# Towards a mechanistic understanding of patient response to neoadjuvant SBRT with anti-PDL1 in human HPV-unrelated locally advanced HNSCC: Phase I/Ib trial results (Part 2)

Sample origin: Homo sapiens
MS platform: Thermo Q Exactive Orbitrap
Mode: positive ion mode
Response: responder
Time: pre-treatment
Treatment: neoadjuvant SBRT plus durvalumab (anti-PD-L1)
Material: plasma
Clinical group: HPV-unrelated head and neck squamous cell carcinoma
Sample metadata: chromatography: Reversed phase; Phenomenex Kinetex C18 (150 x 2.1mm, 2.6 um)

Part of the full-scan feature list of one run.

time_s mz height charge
119 109.022 1.2e4 -
120 480.344 1.7e5 1
120 258.279 1.5e5 -
120 76.039 9.8e4 -
120 423.288 6.6e4 -
120 166.086 5.1e4 -
120 114.091 4.1e4 -
120 133.101 3.4e4 -
120 125.096 3.1e4 -
120 145.033 2.8e4 -
120 183.020 2.0e4 -
120 407.345 2.0e4 -
120 283.237 1.9e4 -
120 83.039 1.9e4 -
120 144.838 1.9e4 -
120 83.082 1.8e4 -
120 99.080 1.8e4 -
120 745.592 1.6e4 -
120 773.587 1.3e4 -
120 804.551 1.2e4 -
120 393.330 8.9e3 -
120 398.326 2.4e5 1
120 331.247 4.9e4 -
120 295.226 3.0e4 -
120 80.948 2.0e4 -
120 809.651 1.6e4 1
120 832.583 1.4e4 -
120 357.301 1.1e4 -
120 691.565 1.1e4 -
120 748.527 1.0e4 -
120 352.224 8.3e4 1
120 448.341 5.3e4 -
121 272.258 9.3e4 -
121 256.299 7.2e4 -
121 548.370 1.8e4 -
121 766.538 1.4e4 -
121 793.593 1.3e4 -
121 450.357 3.3e4 -
121 136.022 2.0e4 -
121 211.169 1.1e4 -
121 184.069 8.0e3 -
122 228.195 3.0e5 1
122 250.177 2.7e4 -
122 193.158 1.2e4 -
122 794.569 7.9e3 -
122 830.567 7.3e3 -
122 526.264 6.2e4 -
122 463.232 5.2e4 -
122 233.110 1.6e4 -
123 400.341 2.4e5 1
123 332.331 5.5e4 1
123 402.358 1.9e4 -
123 450.320 1.1e5 1
123 432.310 6.5e4 1
123 467.347 2.9e4 -
123 414.299 2.5e4 -
123 472.303 1.5e4 -
123 279.093 5.9e4 -
123 378.240 2.7e4 -
123 283.237 1.5e4 -
123 745.556 7.5e3 -
123 400.763 4.0e3 -
124 84.064 2.9e5 -
124 764.521 5.2e3 -
124 452.372 1.2e4 -
124 511.358 7.2e3 -
125 84.057 4.8e4 -
125 326.378 2.3e4 -
125 617.179 1.5e4 -
125 846.505 6.9e3 -
125 746.566 5.5e3 -
125 849.526 5.1e3 -
125 797.622 4.8e3 -
125 225.196 2.4e4 -
125 593.333 1.2e4 -
125 144.838 8.1e3 -
125 144.944 7.9e3 -
125 796.583 4.2e3 -
126 158.154 2.4e5 -
126 371.326 3.6e4 1
126 194.154 1.0e4 -
126 277.200 4.4e3 -
126 209.153 8.2e4 1
126 294.227 6.0e3 -
127 415.211 2.6e5 1
127 432.237 1.9e5 1
127 437.193 6.8e4 1
127 119.085 1.6e4 -
127 241.227 1.0e4 -
127 299.182 1.0e4 -
127 145.030 1.0e4 -
127 281.138 9.7e3 -
127 829.553 4.6e3 -
127 286.143 1.2e5 -
127 460.269 2.5e4 1
128 616.176 2.6e4 -
128 284.330 1.3e4 -
128 824.504 7.9e3 -
128 104.107 6.8e3 -
128 453.166 1.5e4 -
